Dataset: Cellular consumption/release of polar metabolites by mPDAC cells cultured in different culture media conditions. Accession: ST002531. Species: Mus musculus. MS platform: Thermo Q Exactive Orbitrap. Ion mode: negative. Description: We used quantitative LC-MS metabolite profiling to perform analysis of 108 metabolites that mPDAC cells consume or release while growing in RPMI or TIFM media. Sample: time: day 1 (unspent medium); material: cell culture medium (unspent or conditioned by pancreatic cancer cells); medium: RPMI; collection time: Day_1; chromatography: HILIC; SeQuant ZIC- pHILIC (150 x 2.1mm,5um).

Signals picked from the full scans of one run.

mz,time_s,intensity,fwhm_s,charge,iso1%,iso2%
76.971,498,2.9e5,21,-,-,-
227.080,500,2.9e5,10,-,-,-
338.031,501,1.2e6,14,1,10,7
170.998,501,4.2e5,82,-,-,-
337.036,501,2.8e5,13,-,-,-
354.034,501,2.2e5,12,1,14,-
194.907,507,1.4e6,36,-,-,-
272.885,507,2.6e5,33,-,-,-
173.959,513,5.7e5,33,-,-,-
172.959,514,5.9e6,24,-,-,-
154.949,514,4.2e5,31,-,-,-
182.086,517,5.9e6,12,-,-,-
84.010,517,2.7e6,31,-,-,-
181.083,517,2.5e5,10,-,-,-
135.031,518,9.1e5,11,-,-,-
139.044,519,3.9e5,11,-,-,-
100.986,521,4.4e5,25,-,-,-
169.057,522,4.7e5,12,-,-,-
343.023,522,2.6e5,12,-,-,-
290.090,523,1.4e6,12,1,10,2
232.926,523,8.7e5,31,-,-,-
174.956,523,3.7e5,33,-,-,-
464.057,523,2.7e5,12,1,22,-
94.981,524,1.0e7,13,-,-,-
297.088,524,5.8e5,11,-,-,-
235.955,524,5.0e5,30,-,-,-
310.904,524,3.4e5,27,-,-,-
76.971,527,2.9e5,29,-,-,-
78.919,527,2.5e5,5,-,-,-
80.917,528,5.7e5,5,-,-,-
78.919,531,9.7e5,6,-,-,-
96.970,533,5.1e6,4,-,-,-
98.968,533,1.9e6,4,-,-,-
80.917,533,9.8e5,11,-,-,-
142.918,533,6.5e5,12,-,-,-
140.920,533,5.9e5,11,-,-,-
330.864,534,5.9e5,13,1,17,103
254.884,535,3.7e6,12,-,-,-
252.886,535,3.4e6,12,-,-,-
253.885,535,3.4e5,12,-,-,-
255.883,536,3.2e5,12,1,17,-
97.974,536,2.9e5,5,-,-,-
268.903,539,4.8e5,11,-,-,-
364.892,539,4.0e5,13,-,-,-
98.975,539,2.7e5,5,-,-,-
288.911,540,1.6e6,16,-,-,-
192.056,540,6.4e5,19,-,-,-
289.910,540,2.6e5,16,1,18,-
94.926,540,2.5e5,6,-,-,-
76.970,540,2.4e5,7,-,-,-
208.936,541,2.8e7,14,-,-,-
210.933,541,1.2e7,14,1,0,6
286.914,541,3.7e6,16,-,-,-
209.936,541,2.9e6,14,1,9,33
130.958,541,2.0e6,13,-,-,-
132.955,541,7.8e5,13,-,-,-
287.913,541,5.5e5,16,-,-,-
260.053,541,3.0e5,11,-,-,-
96.970,542,1.1e8,7,-,-,-
194.053,542,2.4e5,18,-,-,-
217.050,543,2.2e5,12,-,-,-
92.929,545,7.4e5,14,-,-,-
329.925,545,5.7e5,10,-,-,-
132.869,545,4.0e5,25,-,-,-
311.914,545,3.8e5,11,-,-,-
128.893,545,3.6e5,10,-,-,-
198.956,545,3.2e5,17,-,-,-
258.923,545,2.7e5,12,-,-,-
330.921,546,2.1e6,11,1,25,45
312.911,546,1.6e6,11,1,22,36
252.943,546,4.1e5,8,-,-,-
130.890,546,3.5e5,10,1,18,42
100.972,546,3.3e5,17,-,-,-
280.106,546,3.1e5,8,-,-,-
336.901,546,2.6e5,12,1,34,11
276.934,546,2.3e5,11,-,-,-
152.885,546,2.2e5,17,-,-,-
96.970,547,1.5e8,13,1,1,36
94.926,547,5.3e5,10,-,-,-
133.053,547,3.9e5,18,-,-,-
72.944,547,3.3e5,10,-,-,-
70.947,548,2.5e5,8,-,-,-
96.970,549,1.5e8,5,1,1,38
150.032,549,3.2e5,14,-,-,-
128.036,551,6.9e5,18,-,-,-
117.020,551,5.8e5,11,-,-,-
76.970,551,2.3e5,11,-,-,-
84.010,552,2.6e6,14,-,-,-
96.975,552,4.2e5,13,-,-,-
96.962,552,4.0e5,12,-,-,-
319.009,553,1.5e6,7,1,16,37
134.896,553,1.3e6,25,-,-,-
96.967,553,1.0e6,8,-,-,-
283.032,553,7.0e5,39,1,9,-
136.892,553,4.6e5,23,-,-,-
318.012,553,3.9e5,7,-,-,-
134.866,553,2.6e5,24,-,-,-
361.010,553,2.5e5,9,-,-,-
215.034,554,9.6e7,31,1,6,33
221.054,554,4.1e6,26,-,-,-
223.052,554,1.3e6,27,-,-,-
210.100,554,4.3e5,7,-,-,-
395.099,554,3.3e5,21,-,-,-
220.051,554,2.4e5,14,-,-,-
197.809,555,6.1e5,24,-,-,-
195.812,555,5.2e5,25,-,-,-
199.806,555,3.2e5,24,-,-,-
94.981,557,1.2e7,32,-,-,-
293.012,558,4.4e5,29,1,13,35
101.025,560,1.6e6,6,-,-,-
76.971,560,2.8e5,9,-,-,-
118.052,561,4.9e6,12,1,4,-
89.025,561,3.4e6,6,-,-,-
84.010,561,2.8e6,12,-,-,-
217.038,561,5.5e5,7,1,12,-
215.026,561,4.8e5,34,-,-,-
122.065,561,4.4e5,12,-,-,-
215.002,561,2.2e5,6,-,-,-
71.014,562,9.6e5,7,-,-,-
154.063,565,4.1e6,15,1,5,-
298.116,565,5.4e5,12,1,11,-
160.083,566,1.0e6,15,-,-,-
94.981,567,1.4e7,8,-,-,-
89.025,567,5.2e6,6,-,-,-
96.979,567,3.3e5,9,-,-,-
334.128,568,5.3e5,14,1,19,-
130.052,569,2.7e6,5,-,-,-
299.159,569,3.4e5,12,-,-,-
129.020,569,3.0e5,14,-,-,-
76.970,569,2.9e5,9,-,-,-
94.981,572,1.4e7,6,-,-,-
95.981,573,5.6e5,32,-,-,-
130.052,574,4.3e6,8,1,5,-
307.117,574,4.9e5,13,1,13,-
310.117,575,1.2e6,12,1,13,-
91.051,575,7.1e5,11,-,-,-
89.025,577,7.1e6,9,-,-,-
76.971,577,3.6e5,23,-,-,-
463.096,579,3.0e5,19,1,23,-
170.058,579,2.4e5,13,-,-,-
101.025,580,4.9e6,18,-,-,-
131.036,580,1.3e6,18,1,6,-
104.000,580,1.1e6,14,-,-,-
85.030,580,4.9e5,22,1,6,-
222.064,580,3.9e5,13,-,-,-
87.009,580,3.5e5,27,-,-,-
141.018,580,3.0e5,19,-,-,-
179.057,581,1.8e7,25,1,7,1
89.025,581,9.0e6,13,1,3,-
161.047,581,5.4e6,26,1,6,1
119.036,581,4.9e6,25,1,4,1
145.063,581,4.3e6,4,-,-,-
359.122,581,2.9e6,16,1,13,3
71.014,581,2.8e6,16,-,-,-
143.036,581,2.7e6,23,1,6,-
149.047,581,9.5e5,25,1,7,-
185.078,581,7.9e5,23,-,-,-
205.054,581,4.8e5,34,-,-,-
118.042,581,3.0e5,25,-,-,-
365.142,581,2.7e5,18,-,-,-
264.074,581,2.3e5,19,-,-,-
113.025,582,6.2e6,25,1,5,-
547.172,582,1.2e6,15,1,21,6
242.053,582,8.2e5,26,1,8,-
92.035,582,4.4e5,33,-,-,-
546.175,582,3.1e5,15,-,-,-
95.014,584,2.9e5,29,-,-,-
145.063,585,3.1e7,5,-,-,-
373.128,585,4.5e5,25,1,12,-
367.108,586,5.7e6,23,1,15,3
100.986,586,3.4e5,36,-,-,-
366.112,587,1.5e6,20,-,-,-
94.981,588,1.5e7,16,-,-,-
325.128,588,8.1e6,12,1,12,2
330.144,588,9.0e5,12,-,-,-
313.115,588,6.3e5,9,1,10,-
331.148,588,4.0e5,12,1,7,-
145.057,588,3.8e5,8,-,-,-
145.070,588,3.6e5,6,-,-,-
127.052,589,1.2e6,7,1,5,-
145.063,591,5.7e7,12,1,5,-
150.080,591,6.4e6,14,-,-,-
129.008,591,7.4e5,6,-,-,-
167.045,591,2.8e5,18,-,-,-
104.000,592,1.1e6,9,-,-,-
291.133,592,3.8e5,12,1,14,-
295.064,592,3.7e5,13,-,-,-
146.060,592,3.5e5,14,-,-,-
115.004,592,2.3e5,9,-,-,-
165.021,593,7.4e5,13,1,8,4
273.082,595,5.8e5,12,-,-,-
113.036,596,3.8e5,6,-,-,-
127.012,598,2.9e7,15,-,-,-
84.010,598,3.1e6,21,-,-,-
129.008,598,1.6e6,6,-,-,-
255.031,598,6.3e5,11,-,-,-
124.008,598,2.4e5,14,-,-,-
307.077,599,1.7e6,21,1,8,2
98.968,599,9.5e5,9,-,-,-
277.013,599,5.1e5,14,-,-,-
266.090,599,4.2e5,18,1,13,-
76.971,599,3.9e5,12,-,-,-
128.011,599,2.3e5,17,-,-,-
94.981,600,1.5e7,15,-,-,-
131.047,600,1.2e7,14,1,4,-
104.000,600,1.4e6,26,-,-,-
95.981,600,5.9e5,26,-,-,-
113.036,600,5.6e5,8,-,-,-
100.041,600,2.6e5,46,-,-,-
135.060,601,6.2e5,13,-,-,-
311.112,602,1.0e6,17,1,12,-
245.090,604,2.4e5,14,-,-,-
195.081,606,6.3e6,11,-,-,-
167.067,606,1.1e6,13,-,-,-
100.986,606,3.9e5,20,-,-,-
194.078,606,2.9e5,11,-,-,-
300.979,607,1.3e6,14,-,-,-
98.968,607,8.1e5,17,-,-,-
305.014,608,4.1e5,14,-,-,-
76.971,608,3.8e5,31,-,-,-
210.933,610,3.7e5,14,-,-,-
174.956,610,2.5e5,14,-,-,-
208.936,611,9.3e5,14,-,-,-
232.926,611,4.3e5,13,-,-,-
235.955,611,3.9e5,20,-,-,-
319.029,611,3.6e5,19,1,12,6
172.959,612,3.6e6,14,-,-,-
154.948,612,2.6e5,14,-,-,-
104.036,613,3.1e6,5,-,-,-
76.032,613,1.3e6,4,-,-,-
173.959,613,3.3e5,14,1,15,-
281.013,615,1.8e6,8,-,-,-
287.111,615,1.4e6,10,1,6,3
284.101,615,1.1e6,10,1,10,5
146.047,615,7.4e5,4,-,-,-
278.003,617,1.7e6,8,-,-,-
107.046,618,7.4e6,10,1,0,1
318.106,619,7.0e5,13,-,-,-
76.032,620,7.1e6,9,-,-,-
74.025,620,4.2e5,12,-,-,-
110.986,620,3.8e5,11,-,-,-
84.010,621,2.8e6,7,-,-,-
104.000,621,1.2e6,4,1,3,-
331.128,621,4.2e5,12,-,-,-
325.030,623,1.7e6,13,-,-,-
151.059,623,5.5e5,11,-,-,-
151.057,623,4.9e5,12,-,-,-
320.013,623,3.9e5,13,1,13,10
152.061,623,2.3e5,12,-,-,-
303.135,624,3.4e5,8,-,-,-
151.064,625,7.3e7,12,1,0,1
146.047,625,1.7e7,12,1,5,1
150.060,625,2.3e6,12,-,-,-
133.053,625,2.1e6,12,-,-,-
173.046,625,3.6e5,14,-,-,-
174.042,625,2.5e5,11,-,-,-
128.036,626,1.1e6,50,-,-,-
325.117,626,4.1e5,9,-,-,-
194.050,627,3.0e6,11,-,-,-
76.032,629,1.8e6,9,-,-,-
180.110,629,5.2e5,12,-,-,-
136.045,630,1.8e7,4,-,-,-
152.048,630,6.7e6,13,-,-,-
84.010,634,3.3e6,24,-,-,-
94.981,636,1.5e7,11,-,-,-
104.000,636,1.3e6,26,-,-,-
91.051,636,2.8e5,14,-,-,-
136.044,637,6.5e7,15,1,0,1
132.031,637,2.0e7,14,1,4,1
135.041,637,1.6e6,14,-,-,-
128.036,637,7.5e5,6,-,-,-
291.065,637,3.5e5,10,-,-,-
95.981,638,6.8e5,39,-,-,-
295.079,638,5.1e5,12,-,-,-
119.018,638,3.9e5,14,-,-,-
158.027,638,2.5e5,15,-,-,-
120.030,639,3.4e5,12,-,-,-
76.040,640,1.1e6,7,-,-,-
121.033,642,9.1e6,12,-,-,-
76.970,642,3.5e5,6,-,-,-
305.998,643,4.7e5,19,1,11,7
310.011,644,1.7e6,19,-,-,-
173.039,644,3.5e5,11,-,-,-
387.989,644,3.0e5,20,1,16,10
194.907,645,4.2e5,66,-,-,-
211.076,645,2.9e5,11,-,-,-
94.981,646,1.5e7,8,-,-,-
163.036,646,2.8e5,13,-,-,-
181.046,648,1.1e7,12,-,-,-
180.043,648,3.6e5,12,-,-,-
90.019,649,7.2e5,11,-,-,-
98.968,650,5.0e5,10,-,-,-
152.048,652,2.2e6,12,-,-,-
117.020,654,4.3e5,13,1,6,-
147.031,654,4.1e5,18,1,6,-
235.955,655,6.0e5,20,-,-,-
210.933,655,3.5e5,18,-,-,-
94.981,656,1.5e7,22,-,-,-
232.926,656,1.1e6,18,-,-,-
95.981,656,6.9e5,19,-,-,-
174.956,656,4.8e5,19,-,-,-
172.959,657,7.9e6,19,-,-,-
208.936,657,8.8e5,19,-,-,-
100.986,657,4.6e5,58,-,-,-
76.971,657,4.1e5,16,-,-,-
310.904,657,3.6e5,17,-,-,-
173.959,658,7.2e5,19,1,14,4
154.949,658,5.5e5,19,-,-,-
96.978,658,4.6e5,103,-,-,-
239.018,663,3.0e6,12,1,5,9
98.968,663,4.7e5,18,-,-,-
76.971,663,4.1e5,6,-,-,-
323.999,666,3.2e5,7,1,10,-
150.032,667,7.6e6,8,-,-,-
104.000,667,1.1e6,23,-,-,-
294.085,667,4.5e5,6,1,14,-
105.039,667,4.0e5,10,-,-,-
145.015,667,3.2e5,10,-,-,-
254.062,667,2.8e5,13,-,-,-
164.040,667,2.4e5,10,1,17,-
252.926,669,1.6e6,5,-,-,-
330.904,669,7.7e5,5,-,-,-
348.915,669,6.4e5,4,-,-,-
234.915,669,4.2e5,5,-,-,-
312.893,669,3.9e5,5,-,-,-
426.893,669,3.4e5,4,-,-,-
270.937,669,2.9e5,4,-,-,-
254.915,670,2.0e6,6,-,-,-
314.882,670,7.8e5,5,-,-,-
332.893,670,2.9e5,5,-,-,-
272.926,670,2.8e5,5,-,-,-
334.882,672,7.3e5,25,1,7,4
352.893,672,4.8e5,6,-,-,-
394.849,672,2.7e5,5,-,-,-
84.010,673,2.9e6,21,-,-,-
78.960,673,1.0e6,5,-,-,-
432.860,673,2.7e5,22,-,-,-
292.925,676,7.6e6,13,1,1,2
512.826,676,4.8e5,15,1,6,5
196.896,676,4.3e5,23,-,-,-
488.880,676,4.1e5,11,-,-,-
96.970,678,2.7e7,12,1,0,1
194.948,678,1.3e7,13,1,0,2
176.937,678,2.7e6,12,-,-,-
390.903,678,1.5e6,12,1,1,4
78.960,678,1.4e6,12,-,-,-
610.806,678,3.8e5,11,-,-,-
137.029,680,9.0e6,4,-,-,-
412.885,681,3.2e5,18,-,-,-
228.085,681,2.3e5,13,-,-,-
128.036,684,1.7e6,13,-,-,-
133.015,686,3.8e6,13,1,4,1
235.006,686,9.5e5,13,-,-,-
137.029,687,2.9e7,13,1,0,1
119.018,687,1.0e6,10,-,-,-
136.025,687,8.0e5,13,-,-,-
200.988,690,4.2e5,15,1,9,5
128.036,691,1.7e6,20,1,5,-
84.010,692,2.6e6,5,-,-,-
179.057,692,2.1e6,16,1,6,1
78.960,692,3.3e5,20,-,-,-
272.926,693,3.7e5,16,-,-,-
84.010,695,2.6e6,10,-,-,-
254.915,695,2.3e6,18,-,-,-
314.882,695,7.4e5,17,-,-,-
277.035,695,3.5e5,13,1,7,-
350.903,695,2.5e5,16,1,12,-
332.893,696,3.0e5,14,1,10,-
335.160,702,9.8e5,16,1,14,2
104.000,702,8.8e5,63,-,-,-
84.010,703,2.6e6,24,-,-,-
174.948,704,2.4e6,34,-,-,-
408.882,705,3.1e5,31,-,-,-
270.937,707,5.3e5,33,-,-,-
152.987,707,2.4e5,12,-,-,-
426.893,708,5.8e5,30,1,20,-
94.981,709,6.1e6,18,-,-,-
312.893,709,5.5e5,33,-,-,-
252.926,710,2.7e6,34,-,-,-
348.915,710,1.2e6,30,1,15,10
234.915,710,6.4e5,33,-,-,-
253.926,710,2.7e5,33,1,20,-
330.904,711,1.2e6,31,1,16,10
187.997,714,3.9e5,19,-,-,-
178.052,715,2.5e5,13,-,-,-
84.010,725,2.1e6,5,-,-,-
440.136,727,1.7e6,13,1,21,3
172.959,734,3.8e6,19,-,-,-
128.036,736,7.5e5,21,-,-,-
84.010,738,2.2e6,23,-,-,-
199.971,742,3.3e5,15,-,-,-
94.981,747,7.9e6,23,-,-,-
173.959,747,4.1e5,39,-,-,-
310.904,747,4.0e5,30,-,-,-
174.956,749,2.7e5,38,-,-,-
172.959,753,4.4e6,23,-,-,-
232.926,753,6.2e5,36,-,-,-
100.986,753,4.3e5,13,-,-,-
88.989,753,4.2e5,23,-,-,-
235.955,753,2.3e5,36,-,-,-
